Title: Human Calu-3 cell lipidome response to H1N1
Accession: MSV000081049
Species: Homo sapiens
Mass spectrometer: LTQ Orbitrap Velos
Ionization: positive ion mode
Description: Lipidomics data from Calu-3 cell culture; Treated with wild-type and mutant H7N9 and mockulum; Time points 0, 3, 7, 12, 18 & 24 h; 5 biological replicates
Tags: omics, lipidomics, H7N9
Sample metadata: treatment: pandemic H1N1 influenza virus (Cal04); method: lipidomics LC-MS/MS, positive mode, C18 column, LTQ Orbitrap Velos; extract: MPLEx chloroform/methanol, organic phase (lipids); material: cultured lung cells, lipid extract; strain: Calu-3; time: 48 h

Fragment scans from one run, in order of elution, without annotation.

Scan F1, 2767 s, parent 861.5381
M/Z | Int.
:--- | :---
844.9484 | 0.333
843.6185 | 1.000
817.7289 | 0.163
804.5521 | 0.134
774.4431 | 0.178
699.6195 | 0.348
687.6008 | 0.150
676.9126 | 0.235
557.3184 | 0.154
534.2942 | 0.260
527.2870 | 0.103
523.3669 | 0.244
522.3135 | 0.126
481.3339 | 0.150

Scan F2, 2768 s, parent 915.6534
M/Z | Int.
:--- | :---
907.8584 | 0.063
898.8444 | 0.047
897.4817 | 0.119
883.4772 | 0.050
873.2860 | 0.045
871.0453 | 0.042
857.7292 | 0.055
780.5876 | 0.035
754.8365 | 0.037
721.3607 | 0.047
655.5809 | 0.067
470.3135 | 0.067
469.2969 | 1.000
339.3525 | 0.060

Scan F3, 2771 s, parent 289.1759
M/Z | Int.
:--- | :---
289.1726 | 0.304
272.3118 | 0.199
271.2762 | 1.000
253.1648 | 0.171
243.2335 | 0.469
229.2400 | 0.239
225.0276 | 0.114
213.1300 | 0.170
210.9390 | 0.058
207.1138 | 0.060
205.0776 | 0.107
191.9498 | 0.099
178.9979 | 0.306
106.0903 | 0.496

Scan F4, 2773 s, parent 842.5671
M/Z | Int.
:--- | :---
830.5549 | 0.164
825.7037 | 0.203
824.7643 | 0.449
681.7931 | 0.174
680.5963 | 1.000
672.1284 | 0.240
662.5007 | 0.266
622.3926 | 0.125
587.4875 | 0.142
518.5538 | 0.986
500.6679 | 0.649
463.3745 | 0.309
409.1398 | 0.175
262.2815 | 0.474

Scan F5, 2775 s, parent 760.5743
M/Z | Int.
:--- | :---
743.6702 | 0.034
742.6405 | 0.175
619.6286 | 0.047
575.6226 | 0.195
547.4039 | 0.031
522.4118 | 0.031
505.0804 | 0.023
504.2712 | 0.020
496.2376 | 0.012
430.3586 | 0.011
185.1137 | 0.010
184.0012 | 1.000

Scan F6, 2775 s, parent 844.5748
M/Z | Int.
:--- | :---
782.4044 | 0.031
483.9359 | 0.029
458.1973 | 0.032
423.8900 | 0.030
422.7512 | 0.032
411.8923 | 0.032
264.2657 | 0.046
263.2522 | 0.034
262.2482 | 0.104
225.1411 | 0.030
219.1701 | 0.113
194.9997 | 0.242
184.0704 | 1.000
124.9980 | 0.070

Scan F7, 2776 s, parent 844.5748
M/Z | Int.
:--- | :---
829.1329 | 0.086
828.3954 | 0.070
826.5134 | 0.274
788.5068 | 0.756
785.6954 | 0.102
732.3981 | 0.123
698.6014 | 0.081
672.5955 | 0.579
661.7157 | 0.102
659.7390 | 1.000
650.6234 | 0.086
626.4818 | 0.088
487.1477 | 0.084
183.9899 | 0.077

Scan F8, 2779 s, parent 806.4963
M/Z | Int.
:--- | :---
806.4957 | 1.000
588.3322 | 0.182
370.1688 | 0.279
241.1527 | 0.062
219.1711 | 0.063
184.0705 | 0.011
152.0045 | 0.076

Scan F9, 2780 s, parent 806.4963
M/Z | Int.
:--- | :---
589.1220 | 0.036
588.3937 | 1.000
370.1749 | 0.537
241.1170 | 0.074

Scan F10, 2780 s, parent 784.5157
M/Z | Int.
:--- | :---
766.8667 | 0.602
756.7648 | 0.274
728.6515 | 0.443
725.4921 | 0.907
437.5234 | 1.000
379.2305 | 0.260
325.2709 | 0.241
261.1352 | 0.154
184.1440 | 0.623

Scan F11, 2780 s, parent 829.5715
M/Z | Int.
:--- | :---
781.4116 | 0.034
632.8433 | 0.029
608.3848 | 0.027
463.7612 | 0.029
253.1731 | 0.030
219.1709 | 1.000
203.1415 | 0.032
185.0742 | 0.110
184.0705 | 0.972
157.9399 | 0.026
124.9986 | 0.051
102.9280 | 0.032
94.9710 | 0.024
94.9673 | 0.026

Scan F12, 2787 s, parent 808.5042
M/Z | Int.
:--- | :---
749.5957 | 0.016
590.3516 | 1.000
589.3776 | 0.829
588.4003 | 0.234
372.1517 | 0.223
371.1218 | 0.491
370.1722 | 0.408
243.1575 | 0.018
242.1018 | 0.052
241.1149 | 0.076

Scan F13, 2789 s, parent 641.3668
M/Z | Int.
:--- | :---
624.4767 | 0.183
623.4307 | 0.329
599.2896 | 0.113
598.4437 | 0.203
595.4752 | 0.129
581.4861 | 0.276
560.5626 | 0.240
517.5281 | 0.728
479.8677 | 0.141
395.3260 | 0.220
375.4570 | 0.116
364.3953 | 0.111
338.1799 | 0.144
194.9904 | 1.000

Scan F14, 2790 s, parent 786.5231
M/Z | Int.
:--- | :---
769.8236 | 0.573
768.7091 | 1.000
648.3496 | 0.291
645.3694 | 0.414
630.4374 | 0.139
598.5511 | 0.407
568.4385 | 0.272
438.3309 | 0.260
436.3533 | 0.378
184.0201 | 0.663
174.0547 | 0.124

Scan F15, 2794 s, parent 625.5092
M/Z | Int.
:--- | :---
625.5082 | 0.444
339.2841 | 1.000
265.2484 | 0.157
203.1760 | 0.220
135.1148 | 0.240
133.0992 | 0.212
121.0994 | 0.335
119.0839 | 0.276
109.0996 | 0.258
107.0840 | 0.164
105.0684 | 0.228
95.0842 | 0.467
93.0686 | 0.207
91.0530 | 0.253

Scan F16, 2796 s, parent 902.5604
M/Z | Int.
:--- | :---
885.6956 | 0.235
884.7329 | 0.430
874.2310 | 0.125
849.5868 | 0.192
846.5084 | 0.108
843.5581 | 0.195
842.5015 | 1.000
829.8053 | 0.134
826.8115 | 0.148
782.5459 | 0.097
779.6238 | 0.137
760.7139 | 0.099
734.9634 | 0.134
726.4674 | 0.136

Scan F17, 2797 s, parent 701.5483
M/Z | Int.
:--- | :---
684.4399 | 0.013
683.6066 | 0.138
643.5054 | 0.055
642.4518 | 0.440
641.5035 | 0.049
518.4480 | 0.047
517.4609 | 0.020
364.3386 | 0.016
184.9336 | 0.011
183.9835 | 1.000

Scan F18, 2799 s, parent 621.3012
M/Z | Int.
:--- | :---
621.2992 | 1.000
509.1770 | 0.260
453.1158 | 0.146
433.1476 | 0.354
377.0858 | 0.062
335.1721 | 0.119
279.1103 | 0.189
271.2015 | 0.243
243.1709 | 0.043
223.0483 | 0.141
215.1396 | 0.116
213.1605 | 0.044
159.0780 | 0.041
147.1146 | 0.051

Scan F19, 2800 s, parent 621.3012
M/Z | Int.
:--- | :---
565.2450 | 1.000
509.2095 | 0.352
453.1651 | 0.051
433.1295 | 0.279
415.2531 | 0.032
377.1077 | 0.059
351.1346 | 0.030
335.1490 | 0.203
295.1757 | 0.025
279.1654 | 0.036
271.1666 | 0.170
241.1302 | 0.112
239.1188 | 0.030
215.1800 | 0.033

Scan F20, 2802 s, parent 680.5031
M/Z | Int.
:--- | :---
680.5011 | 0.023
186.0747 | 0.127
185.0739 | 0.269
184.0703 | 1.000
124.9979 | 0.012

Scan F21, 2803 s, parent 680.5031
M/Z | Int.
:--- | :---
672.1434 | 0.011
663.5245 | 0.036
662.4634 | 0.053
622.5481 | 0.016
359.2866 | 0.010
262.3203 | 0.062
186.0189 | 0.132
185.0213 | 0.375
184.0091 | 1.000

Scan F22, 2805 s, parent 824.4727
M/Z | Int.
:--- | :---
806.7786 | 0.339
780.9651 | 0.604
765.7308 | 1.000
764.4744 | 0.210
761.7059 | 0.418
752.7306 | 0.426
642.7029 | 0.598
636.9872 | 0.147
606.5446 | 0.494
605.4730 | 0.451
562.5997 | 0.407
424.3544 | 0.137
299.2098 | 0.273
183.9836 | 0.153

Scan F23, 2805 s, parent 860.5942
M/Z | Int.
:--- | :---
826.3327 | 0.030
741.9464 | 0.027
541.2103 | 0.029
427.0044 | 0.029
331.9856 | 0.029
264.2649 | 0.113
224.9065 | 0.031
207.9959 | 0.034
186.0744 | 0.055
185.0741 | 0.134
184.0703 | 1.000
157.0647 | 0.030
154.9569 | 0.028
124.9977 | 0.041

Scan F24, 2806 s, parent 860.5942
M/Z | Int.
:--- | :---
860.5889 | 1.000
842.3635 | 0.434
828.5762 | 0.138
816.8024 | 0.191
801.5459 | 0.496
700.9938 | 0.275
677.7097 | 0.268
662.6410 | 0.126
641.9316 | 0.145
600.5331 | 0.126
599.7035 | 0.199
593.1187 | 0.208
588.3649 | 0.306
506.7485 | 0.173

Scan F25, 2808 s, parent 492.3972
M/Z | Int.
:--- | :---
474.5503 | 1.000
382.4582 | 0.202
338.2083 | 0.167
264.2584 | 0.334
234.7827 | 0.065
225.9592 | 0.202
187.0969 | 0.263

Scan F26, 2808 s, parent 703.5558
M/Z | Int.
:--- | :---
686.5497 | 0.018
685.5447 | 0.192
668.4462 | 0.012
644.5483 | 0.028
643.6170 | 0.011
525.2793 | 0.011
485.1622 | 0.022
484.1739 | 0.011
364.2796 | 0.011
306.1448 | 0.012
185.9921 | 0.122
184.9711 | 0.310
184.0104 | 1.000

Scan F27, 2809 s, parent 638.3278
M/Z | Int.
:--- | :---
582.2367 | 1.000
581.2336 | 0.146
526.1746 | 0.347
525.1703 | 0.095
514.4520 | 0.160
394.0820 | 0.070
393.0794 | 0.101
337.0178 | 0.038
311.2880 | 0.045
283.2583 | 0.051
186.0746 | 0.101
185.0741 | 0.181
184.0703 | 0.567
146.9799 | 0.040

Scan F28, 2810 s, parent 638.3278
M/Z | Int.
:--- | :---
621.3536 | 0.134
620.3932 | 0.038
583.2681 | 0.029
582.2726 | 1.000
581.3134 | 0.107
580.6567 | 0.011
526.3758 | 0.028
525.2635 | 0.021
514.5537 | 0.069
283.3294 | 0.022
185.1188 | 0.019
184.0605 | 0.021

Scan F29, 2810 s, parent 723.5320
M/Z | Int.
:--- | :---
723.5338 | 0.045
664.4570 | 0.390
540.4664 | 1.000
518.4849 | 0.025
500.4745 | 0.027
184.0704 | 0.050
146.9796 | 0.137

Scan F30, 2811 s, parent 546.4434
M/Z | Int.
:--- | :---
537.9320 | 0.022
486.2754 | 0.024
485.2101 | 0.023
426.3911 | 0.046
374.2958 | 0.025
291.2267 | 0.081
247.2013 | 0.136
165.0880 | 0.060
147.0782 | 0.039
133.0840 | 0.164
123.0792 | 0.037
121.0630 | 0.112
120.0896 | 0.026
100.1107 | 1.000

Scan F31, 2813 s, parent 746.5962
M/Z | Int.
:--- | :---
729.6025 | 0.133
728.7124 | 0.152
703.5264 | 0.035
691.4983 | 0.048
688.4296 | 0.052
623.5272 | 0.080
605.8143 | 0.033
578.7233 | 0.036
427.4319 | 0.040
383.3194 | 0.150
365.2162 | 0.037
364.3179 | 0.316
185.0045 | 0.072
184.1175 | 1.000

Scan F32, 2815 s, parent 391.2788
M/Z | Int.
:--- | :---
374.3646 | 0.703
373.2965 | 1.000
349.3715 | 0.347
345.1873 | 0.583
332.9239 | 0.214
330.2693 | 0.413
310.2659 | 0.257
293.0245 | 0.422
285.3109 | 0.448
275.1682 | 0.231
233.2564 | 0.367
195.1375 | 0.229
181.0197 | 0.339
133.0583 | 0.128

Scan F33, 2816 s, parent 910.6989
M/Z | Int.
:--- | :---
892.7035 | 0.187
851.8104 | 0.151
825.5815 | 0.133
822.7509 | 0.120
693.5415 | 0.135
692.2919 | 0.198
667.6977 | 0.096
651.5336 | 0.122
650.6320 | 1.000
649.5636 | 0.239
648.5779 | 0.384
628.7734 | 0.108
522.2898 | 0.099
283.0314 | 0.128

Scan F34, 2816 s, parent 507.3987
M/Z | Int.
:--- | :---
498.3631 | 0.083
490.3605 | 0.196
489.4026 | 1.000
477.2626 | 0.150
471.4490 | 0.126
463.2117 | 0.090
449.5009 | 0.099
447.3358 | 0.187
433.2878 | 0.158
431.1833 | 0.073
367.2899 | 0.063
251.1967 | 0.090
224.9825 | 0.130
177.0453 | 0.064

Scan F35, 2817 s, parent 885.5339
M/Z | Int.
:--- | :---
664.4550 | 0.122
625.5086 | 0.164
603.5163 | 0.079
601.5085 | 0.037
540.4681 | 0.126
494.6714 | 0.033
491.3699 | 0.036
339.2852 | 0.064
285.0193 | 0.105
284.0182 | 0.161
283.0146 | 0.658
185.0738 | 0.079
184.0704 | 1.000
148.1139 | 0.030

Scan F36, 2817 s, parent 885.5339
M/Z | Int.
:--- | :---
867.8176 | 0.103
867.2039 | 0.082
849.7695 | 0.057
841.6877 | 0.068
827.6731 | 0.064
825.8004 | 0.051
800.5542 | 0.048
723.7246 | 0.281
625.5371 | 1.000
624.6310 | 0.073
623.6865 | 0.053
603.6573 | 0.059
529.3754 | 0.057
283.0659 | 0.216

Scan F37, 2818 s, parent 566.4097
M/Z | Int.
:--- | :---
425.3925 | 1.000
394.3979 | 0.157
184.0703 | 0.074
173.0180 | 0.028
155.0081 | 0.059
137.1303 | 0.021
124.9977 | 0.015
123.1151 | 0.033
111.1149 | 0.017
109.0996 | 0.043
104.1055 | 0.208
98.9827 | 0.025
97.0999 | 0.031
95.0842 | 0.066

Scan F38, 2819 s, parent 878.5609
M/Z | Int.
:--- | :---
866.3857 | 0.057
793.4838 | 0.502
791.4411 | 0.155
769.2742 | 0.045
536.7446 | 0.046
509.1961 | 0.061
426.5094 | 0.049
333.8910 | 0.046
234.9836 | 0.048
184.0702 | 1.000
146.9799 | 0.071
128.8810 | 0.052
127.9196 | 0.045
104.0598 | 0.044

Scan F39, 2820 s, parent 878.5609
M/Z | Int.
:--- | :---
861.8969 | 0.214
860.7966 | 0.438
835.5127 | 0.121
820.8252 | 0.204
819.7638 | 1.000
818.7271 | 0.170
793.5668 | 0.783
791.5786 | 0.151
761.5681 | 0.135
735.6549 | 0.142
734.7062 | 0.148
712.4717 | 0.127
700.5999 | 0.183
679.5505 | 0.120

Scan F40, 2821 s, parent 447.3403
M/Z | Int.
:--- | :---
307.1487 | 0.206
289.0928 | 1.000
149.0791 | 0.022
141.0884 | 0.563
99.1124 | 0.098

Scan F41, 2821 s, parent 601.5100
M/Z | Int.
:--- | :---
601.5098 | 1.000
239.2331 | 0.089
163.1458 | 0.194
149.1301 | 0.100
137.1304 | 0.094
135.1147 | 0.196
123.1151 | 0.220
121.0994 | 0.300
109.0997 | 0.411
107.0841 | 0.236
97.0998 | 0.155
95.0843 | 0.635
93.0686 | 0.264
91.0529 | 0.087

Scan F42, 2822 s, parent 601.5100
M/Z | Int.
:--- | :---
583.4462 | 0.167
527.6249 | 0.148
345.3320 | 0.683
339.2822 | 1.000
321.2266 | 0.108
319.2197 | 0.172
289.2000 | 0.165
271.2929 | 0.170
265.3326 | 0.164
263.2089 | 0.256
247.1674 | 0.129
239.2253 | 0.193
175.1386 | 0.153
159.1686 | 0.112

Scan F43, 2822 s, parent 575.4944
M/Z | Int.
:--- | :---
575.4952 | 1.000
265.2482 | 0.131
237.2169 | 0.085
149.1301 | 0.140
137.1304 | 0.122
135.1148 | 0.321
123.1151 | 0.250
121.0994 | 0.330
111.1152 | 0.085
109.0996 | 0.373
107.0839 | 0.099
97.0998 | 0.212
95.0842 | 0.549
93.0686 | 0.112

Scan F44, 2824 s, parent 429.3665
M/Z | Int.
:--- | :---
429.3661 | 0.285
401.3360 | 0.045
303.2274 | 0.040
289.2121 | 0.040
233.1501 | 0.064
219.1347 | 0.110
205.1192 | 0.156
191.1037 | 0.119
177.0883 | 0.111
175.1091 | 0.062
165.0885 | 1.000
163.1094 | 0.172
149.0939 | 0.082
98.9829 | 0.100

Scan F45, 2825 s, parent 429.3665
M/Z | Int.
:--- | :---
411.3626 | 0.386
401.3253 | 0.260
319.9446 | 0.057
318.8596 | 0.304
303.1277 | 0.072
233.1144 | 0.057
219.1390 | 0.108
205.0623 | 0.240
203.0910 | 0.057
191.0583 | 0.077
177.0014 | 0.062
175.0445 | 0.067
165.0156 | 1.000
163.0521 | 0.143

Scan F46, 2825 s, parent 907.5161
M/Z | Int.
:--- | :---
907.5076 | 0.036
665.5015 | 0.023
647.4908 | 0.166
625.5094 | 0.103
441.2322 | 0.019
390.0287 | 0.051
339.2842 | 0.092
330.9562 | 0.051
286.9864 | 0.036
283.0147 | 1.000
265.0044 | 0.042
203.1761 | 0.016
203.0491 | 0.023
95.0842 | 0.016

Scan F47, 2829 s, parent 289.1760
M/Z | Int.
:--- | :---
271.3079 | 1.000
254.1726 | 0.117
243.9646 | 0.079
243.3072 | 0.417
231.1071 | 0.231
228.2163 | 0.268
227.0201 | 0.147
225.2746 | 0.074
219.1351 | 0.111
203.2407 | 0.187
185.0839 | 0.105
179.2309 | 0.191
107.1450 | 0.111
106.0695 | 0.120

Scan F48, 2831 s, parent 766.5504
M/Z | Int.
:--- | :---
749.5284 | 0.374
748.5760 | 0.257
731.6406 | 0.045
723.5477 | 0.038
708.5464 | 0.139
707.5059 | 0.266
684.2772 | 0.039
668.5935 | 0.037
625.5139 | 1.000
583.3074 | 0.078
428.2664 | 0.038
403.3861 | 0.039
341.3553 | 0.067
183.9953 | 0.212

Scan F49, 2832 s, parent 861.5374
M/Z | Int.
:--- | :---
845.7766 | 0.675
844.7770 | 0.867
802.8131 | 0.279
788.5575 | 0.325
777.6423 | 0.470
775.6450 | 1.000
700.5692 | 0.995
677.6880 | 0.508
633.4869 | 0.344
602.7308 | 0.708
601.9780 | 0.268
547.5270 | 0.416
523.3326 | 0.295
367.3354 | 0.266

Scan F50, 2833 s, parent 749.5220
M/Z | Int.
:--- | :---
749.5325 | 1.000
730.6896 | 0.126
689.6282 | 0.068
663.6055 | 0.048
603.5800 | 0.098
575.5115 | 0.066
531.4443 | 0.086
510.6143 | 0.054
496.7984 | 0.049
493.2744 | 0.049
443.2519 | 0.052
369.1547 | 0.051
339.2650 | 0.067
184.0806 | 0.374

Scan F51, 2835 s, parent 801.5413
M/Z | Int.
:--- | :---
785.9794 | 0.237
784.6040 | 0.651
783.7559 | 1.000
744.4867 | 0.127
742.6449 | 0.521
741.6846 | 0.440
728.5278 | 0.109
708.3235 | 0.110
555.3793 | 0.190
493.3894 | 0.101
355.1253 | 0.139
351.0171 | 0.126
219.1478 | 0.830
184.0831 | 0.752

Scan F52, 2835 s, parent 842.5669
M/Z | Int.
:--- | :---
825.4491 | 0.787
815.3246 | 0.384
806.8149 | 0.316
787.5692 | 0.447
780.8872 | 0.324
643.6274 | 0.331
568.3456 | 0.355
539.2521 | 0.401
519.1209 | 0.292
502.4597 | 0.296
500.5087 | 0.968
305.9941 | 0.505
269.3173 | 0.336
183.9357 | 1.000

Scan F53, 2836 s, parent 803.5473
M/Z | Int.
:--- | :---
794.4022 | 0.133
785.6830 | 0.944
744.4841 | 0.167
743.6558 | 0.198
702.5803 | 0.136
673.5409 | 0.119
641.4291 | 0.183
618.6779 | 0.206
555.3826 | 0.119
470.2707 | 0.178
435.1972 | 0.188
222.0062 | 0.279
185.1282 | 0.159
183.9776 | 1.000

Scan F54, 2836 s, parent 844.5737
M/Z | Int.
:--- | :---
836.4600 | 0.036
766.0590 | 0.036
494.7625 | 0.044
466.6569 | 0.050
406.9769 | 0.036
369.1747 | 0.042
347.2199 | 0.040
305.8719 | 0.041
282.2752 | 0.057
264.2643 | 0.488
255.2262 | 0.102
184.0703 | 1.000
166.1667 | 0.042
127.1188 | 0.039

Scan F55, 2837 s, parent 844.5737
M/Z | Int.
:--- | :---
827.6666 | 0.086
826.6010 | 0.264
809.5110 | 0.075
808.5470 | 0.075
788.5508 | 0.331
785.8745 | 0.087
724.6584 | 0.096
672.4818 | 0.073
659.6598 | 1.000
520.6354 | 0.327
513.3755 | 0.095
502.5866 | 0.235
264.2876 | 0.167
184.0691 | 0.100

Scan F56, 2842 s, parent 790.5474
M/Z | Int.
:--- | :---
773.6854 | 0.192
772.6207 | 1.000
768.3943 | 0.093
754.7085 | 0.099
747.6432 | 0.215
731.5016 | 0.365
607.5522 | 0.189
605.6426 | 0.855
591.2745 | 0.158
550.3887 | 0.107
526.1469 | 0.072
523.3446 | 0.163
451.1438 | 0.083
184.0208 | 0.539

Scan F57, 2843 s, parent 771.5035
M/Z | Int.
:--- | :---
459.2411 | 0.102
433.2256 | 0.127
361.2658 | 0.050
339.2841 | 0.891
313.2688 | 1.000
257.2436 | 0.045
194.9995 | 0.118
185.0740 | 0.050
184.0703 | 0.392
135.1148 | 0.042
121.0994 | 0.041
120.9643 | 0.587
109.0996 | 0.060
95.0842 | 0.073

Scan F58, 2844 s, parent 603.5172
M/Z | Int.
:--- | :---
603.5179 | 1.000
265.2493 | 0.036
164.1492 | 0.034
163.1457 | 0.053
149.1303 | 0.042
135.1148 | 0.080
123.1151 | 0.079
121.0994 | 0.097
109.0998 | 0.124
107.0840 | 0.066
97.0999 | 0.069
96.0876 | 0.062
95.0843 | 0.196
93.0687 | 0.078

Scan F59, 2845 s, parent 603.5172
M/Z | Int.
:--- | :---
603.5212 | 1.000
585.5023 | 0.281
547.6953 | 0.044
543.5189 | 0.067
345.4259 | 0.047
340.2437 | 0.109
320.3551 | 0.104
319.1874 | 0.058
290.3481 | 0.046
272.1398 | 0.059
265.2341 | 0.140
262.1023 | 0.055
189.1468 | 0.051
174.9223 | 0.052

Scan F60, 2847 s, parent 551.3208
M/Z | Int.
:--- | :---
495.2579 | 0.151
439.1964 | 1.000
383.1353 | 0.292
327.0727 | 0.035

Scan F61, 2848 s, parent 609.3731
M/Z | Int.
:--- | :---
600.0499 | 0.692
592.7089 | 0.391
591.5808 | 1.000
553.3858 | 0.322
549.5598 | 0.402
508.4846 | 0.292
505.3181 | 0.319
471.5700 | 0.353
463.3960 | 0.621
369.4394 | 0.277
281.2891 | 0.693
227.2495 | 0.382
223.1970 | 0.226
141.1172 | 0.313

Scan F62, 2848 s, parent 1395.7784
M/Z | Int.
:--- | :---
1395.7780 | 1.000
1250.7236 | 0.084
1249.7206 | 0.366
1233.7255 | 0.031
885.5972 | 0.035
884.5942 | 0.195
876.2807 | 0.025
722.5428 | 0.099
696.2212 | 0.179
552.1807 | 0.070
550.1655 | 0.089
534.1707 | 0.046
406.1257 | 0.023
388.1163 | 0.026

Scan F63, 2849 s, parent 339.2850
M/Z | Int.
:--- | :---
339.2845 | 1.000
163.1457 | 0.074
149.1303 | 0.166
139.1097 | 0.073
135.1149 | 0.346
123.1152 | 0.108
121.0995 | 0.436
111.1153 | 0.144
109.0997 | 0.331
107.0841 | 0.169
97.0999 | 0.365
97.0635 | 0.081
95.0843 | 0.476
93.0686 | 0.157

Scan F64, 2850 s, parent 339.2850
M/Z | Int.
:--- | :---
322.3846 | 0.074
321.3056 | 0.216
265.2474 | 1.000
247.1314 | 0.465
235.1941 | 0.073
209.1696 | 0.072
163.1531 | 0.105
151.1319 | 0.101
149.1687 | 0.132
137.0569 | 0.072
135.1045 | 0.137
121.0512 | 0.083
109.1191 | 0.102
97.1076 | 0.085

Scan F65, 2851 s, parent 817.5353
M/Z | Int.
:--- | :---
658.9279 | 0.046
535.5058 | 0.081
515.2612 | 0.051
432.0074 | 0.043
399.0261 | 0.049
388.7700 | 0.044
328.2540 | 0.050
327.2497 | 0.074
283.0143 | 0.332
219.1708 | 0.486
198.9708 | 0.599
185.0739 | 0.078
184.0702 | 1.000
147.9379 | 0.050

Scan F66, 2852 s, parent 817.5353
M/Z | Int.
:--- | :---
799.3047 | 0.201
760.3137 | 0.168
758.7220 | 0.166
757.3752 | 0.169
744.7065 | 0.242
743.6963 | 0.158
730.6464 | 0.208
688.5380 | 0.187
619.2631 | 0.204
562.4897 | 0.287
535.6910 | 0.942
283.0561 | 0.979
198.9660 | 1.000
184.0567 | 0.224

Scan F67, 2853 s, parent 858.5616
M/Z | Int.
:--- | :---
858.5559 | 1.000
840.8636 | 0.198
799.7800 | 0.148
784.6332 | 0.081
673.6312 | 0.112
659.4110 | 0.364
631.6677 | 0.071
630.9928 | 0.075
603.5261 | 0.104
598.4872 | 0.294
597.6169 | 0.108
576.6033 | 0.115
282.9800 | 0.203
184.0195 | 0.264

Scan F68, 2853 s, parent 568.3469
M/Z | Int.
:--- | :---
559.9406 | 0.097
552.4500 | 0.033
551.3655 | 1.000
550.4291 | 0.725
549.6416 | 0.067
548.6909 | 0.031
533.4594 | 0.032
522.1848 | 0.031
510.0839 | 0.065
508.3999 | 0.043
507.3968 | 0.085
506.6125 | 0.032
428.1622 | 0.123
427.4323 | 0.120

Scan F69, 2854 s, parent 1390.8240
M/Z | Int.
:--- | :---
1373.1904 | 1.000
1358.3452 | 0.189
1330.9312 | 0.496
1323.1715 | 0.388
1306.0016 | 0.376
1250.7683 | 0.214
1172.9152 | 0.176
1106.7335 | 0.848
1100.0430 | 0.455
1064.6086 | 0.217
986.7087 | 0.709
912.1410 | 0.142
894.6287 | 0.157
545.0769 | 0.184

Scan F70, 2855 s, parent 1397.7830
M/Z | Int.
:--- | :---
1397.7811 | 1.000
1251.7274 | 0.297
1250.7240 | 0.543
1249.7208 | 0.055
886.5986 | 0.079
885.5970 | 0.227
884.5950 | 0.096
723.5465 | 0.117
722.5427 | 0.074
697.2245 | 0.146
696.2209 | 0.176
552.1801 | 0.086
551.1686 | 0.054
550.1656 | 0.110

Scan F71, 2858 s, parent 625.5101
M/Z | Int.
:--- | :---
625.5085 | 1.000
341.3001 | 0.958
339.2840 | 0.721
135.1148 | 0.326
133.0992 | 0.436
131.0836 | 0.442
121.0995 | 0.509
119.0838 | 0.605
109.0997 | 0.617
107.0840 | 0.353
105.0684 | 0.524
95.0842 | 0.997
93.0686 | 0.518
91.0530 | 0.665

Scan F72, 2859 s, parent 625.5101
M/Z | Int.
:--- | :---
607.5620 | 0.024
393.4030 | 0.038
361.3338 | 0.110
343.3046 | 0.025
341.3565 | 0.892
339.2455 | 1.000
337.3198 | 0.030
313.1773 | 0.095
295.2277 | 0.037
269.2108 | 0.084
267.2780 | 0.055
265.2813 | 0.042
201.1663 | 0.048
189.0776 | 0.024

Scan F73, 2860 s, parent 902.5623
M/Z | Int.
:--- | :---
885.0563 | 0.412
870.0912 | 0.322
846.4939 | 0.370
845.5588 | 0.218
844.6089 | 0.217
843.7216 | 0.547
817.5757 | 1.000
744.0018 | 0.195
700.2413 | 0.242
688.7556 | 0.229
666.5299 | 0.273
642.4633 | 0.440
454.2979 | 0.307
392.2722 | 0.211

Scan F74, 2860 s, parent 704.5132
M/Z | Int.
:--- | :---
687.6597 | 0.025
686.7676 | 0.029
645.7039 | 0.022
633.5314 | 0.074
605.4542 | 0.034
589.4872 | 0.017
580.3889 | 0.033
573.5508 | 0.023
476.2841 | 0.017
385.1339 | 0.051
368.0108 | 0.017
232.1833 | 0.024
185.0325 | 0.126
183.9863 | 1.000

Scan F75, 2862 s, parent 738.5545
M/Z | Int.
:--- | :---
738.5547 | 0.460
720.9387 | 0.133
695.5936 | 0.059
694.1313 | 0.062
681.3717 | 0.070
679.8210 | 0.102
664.8964 | 0.070
603.6611 | 0.254
475.5337 | 0.074
419.3336 | 0.098
401.3068 | 0.084
303.3476 | 0.124
265.2818 | 0.104
184.0120 | 1.000

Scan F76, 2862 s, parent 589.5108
M/Z | Int.
:--- | :---
589.5095 | 1.000
265.2489 | 0.167
251.2332 | 0.171
149.1302 | 0.189
137.1306 | 0.104
135.1149 | 0.377
123.1152 | 0.160
121.0995 | 0.412
111.1153 | 0.137
109.0997 | 0.312
107.0843 | 0.110
97.0999 | 0.266
95.0843 | 0.533
93.0687 | 0.116

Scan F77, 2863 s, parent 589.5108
M/Z | Int.
:--- | :---
572.3929 | 0.147
571.5303 | 0.331
546.4354 | 0.172
533.5798 | 0.161
529.3577 | 0.106
515.6052 | 0.336
333.3044 | 0.100
277.2257 | 0.139
265.2349 | 1.000
251.1861 | 0.882
247.2144 | 0.284
233.2891 | 0.168
165.1942 | 0.109
149.0960 | 0.220

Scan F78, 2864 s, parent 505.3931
M/Z | Int.
:--- | :---
496.0928 | 0.065
488.4059 | 0.292
487.3522 | 1.000
470.2511 | 0.065
461.2489 | 0.063
460.3819 | 0.067
449.2801 | 0.059
445.3512 | 0.129
433.3885 | 0.069
429.4803 | 0.068
428.3234 | 0.073
370.9918 | 0.060
325.3735 | 0.059
282.9922 | 0.130

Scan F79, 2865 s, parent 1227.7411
M/Z | Int.
:--- | :---
1209.9253 | 0.201
1183.9054 | 0.729
1182.9514 | 0.699
1171.6710 | 0.595
1170.1586 | 0.296
1063.4790 | 1.000
1039.8275 | 0.345
990.2982 | 0.286
880.1250 | 0.336
789.1317 | 0.220
673.2152 | 0.538
637.2158 | 0.939
311.3624 | 0.499

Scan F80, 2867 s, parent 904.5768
M/Z | Int.
:--- | :---
887.2472 | 0.243
873.5576 | 0.091
872.5673 | 0.092
846.5117 | 0.099
845.7065 | 0.087
842.8948 | 0.121
819.6241 | 1.000
818.5111 | 0.087
619.8844 | 0.107
603.6686 | 0.150
601.7249 | 0.086
577.5845 | 0.096
514.3227 | 0.082
286.9483 | 0.720

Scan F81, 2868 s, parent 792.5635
M/Z | Int.
:--- | :---
774.6317 | 0.450
734.5762 | 0.120
733.5493 | 1.000
694.7139 | 0.104
676.5164 | 0.145
635.0583 | 0.150
607.7098 | 0.211
604.3163 | 0.076
574.5447 | 0.176
464.4217 | 0.109
463.4943 | 0.257
437.3158 | 0.271
406.3693 | 0.090
184.1236 | 0.533

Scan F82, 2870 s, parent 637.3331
M/Z | Int.
:--- | :---
637.3314 | 1.000
581.2315 | 0.100
525.1702 | 0.057
431.1680 | 0.604
393.0800 | 0.026
385.2082 | 0.055
375.1064 | 0.094
367.1977 | 0.207
337.1873 | 0.072
311.1358 | 0.144
281.1255 | 0.071
255.0742 | 0.037
243.0146 | 0.024
184.0702 | 0.094

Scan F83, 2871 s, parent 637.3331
M/Z | Int.
:--- | :---
582.5917 | 0.031
581.3503 | 1.000
549.1091 | 0.013
525.4306 | 0.032
485.3669 | 0.013
431.1698 | 0.363
385.1709 | 0.015
378.2795 | 0.011
375.1679 | 0.123
367.2151 | 0.048
353.1828 | 0.016
319.1427 | 0.021
299.2551 | 0.016
166.0266 | 0.016

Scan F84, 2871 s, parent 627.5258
M/Z | Int.
:--- | :---
627.5244 | 1.000
265.2487 | 0.224
163.1457 | 0.274
149.1301 | 0.174
135.1148 | 0.301
123.1152 | 0.163
121.0994 | 0.433
119.0839 | 0.108
109.0996 | 0.391
107.0840 | 0.335
97.0998 | 0.232
95.0843 | 0.587
93.0686 | 0.388
91.0531 | 0.115

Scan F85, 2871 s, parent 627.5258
M/Z | Int.
:--- | :---
609.5734 | 0.180
571.6631 | 0.152
553.5639 | 0.213
345.2397 | 1.000
341.3667 | 0.252
340.2874 | 0.114
339.3631 | 0.277
321.2716 | 0.120
289.1967 | 0.389
271.2503 | 0.196
265.2659 | 0.533
201.1787 | 0.093
189.1264 | 0.113
159.0784 | 0.103

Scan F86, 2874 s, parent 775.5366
M/Z | Int.
:--- | :---
758.7965 | 0.160
757.4978 | 0.474
743.0282 | 0.113
739.5096 | 0.107
715.6763 | 0.157
702.4490 | 0.107
621.7726 | 0.105
537.3643 | 0.107
518.5056 | 0.081
313.3673 | 0.117
310.2993 | 0.130
251.1695 | 0.216
185.0756 | 0.169
184.1211 | 1.000

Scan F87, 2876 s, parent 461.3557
M/Z | Int.
:--- | :---
445.3878 | 0.409
444.4702 | 1.000
443.4011 | 0.681
425.2362 | 0.208
417.3083 | 0.240
401.2406 | 0.479
391.3197 | 0.518
321.2654 | 0.332
307.2363 | 0.599
303.2167 | 0.803
289.0427 | 0.749
167.0047 | 0.188
98.9557 | 0.605
85.1210 | 0.397

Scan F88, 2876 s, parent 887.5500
M/Z | Int.
:--- | :---
689.3369 | 0.050
627.5247 | 0.339
491.2584 | 0.045
461.3206 | 0.044
437.0913 | 0.046
413.1645 | 0.059
352.0910 | 0.045
345.2715 | 0.053
260.8870 | 0.047
185.0737 | 0.059
184.0702 | 1.000
139.0307 | 0.045
135.0120 | 0.045
115.9449 | 0.054

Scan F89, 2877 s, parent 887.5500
M/Z | Int.
:--- | :---
870.4697 | 0.064
869.5449 | 0.125
852.5320 | 0.027
835.1753 | 0.021
829.6279 | 0.030
828.3646 | 0.026
827.5690 | 0.026
786.8130 | 0.021
699.6343 | 0.022
687.5245 | 0.025
628.3773 | 0.034
627.5729 | 1.000
549.1716 | 0.025
441.4753 | 0.023

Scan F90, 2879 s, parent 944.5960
M/Z | Int.
:--- | :---
927.6481 | 1.000
926.8855 | 0.501
925.8749 | 0.255
908.7139 | 0.632
885.3716 | 0.566
797.5179 | 0.176
796.3108 | 0.173
789.5580 | 0.214
714.4418 | 0.202
703.5732 | 0.368
689.4062 | 0.238
681.5889 | 0.298
662.4128 | 0.267
424.0478 | 0.326

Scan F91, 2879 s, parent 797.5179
M/Z | Int.
:--- | :---
459.2415 | 0.745
441.2314 | 0.028
361.2658 | 0.129
339.2843 | 1.000
265.2488 | 0.020
222.0104 | 0.022
194.9998 | 0.057
185.0739 | 0.011
184.0705 | 0.093
135.1148 | 0.010
121.0994 | 0.011
120.9644 | 0.321
95.0842 | 0.010
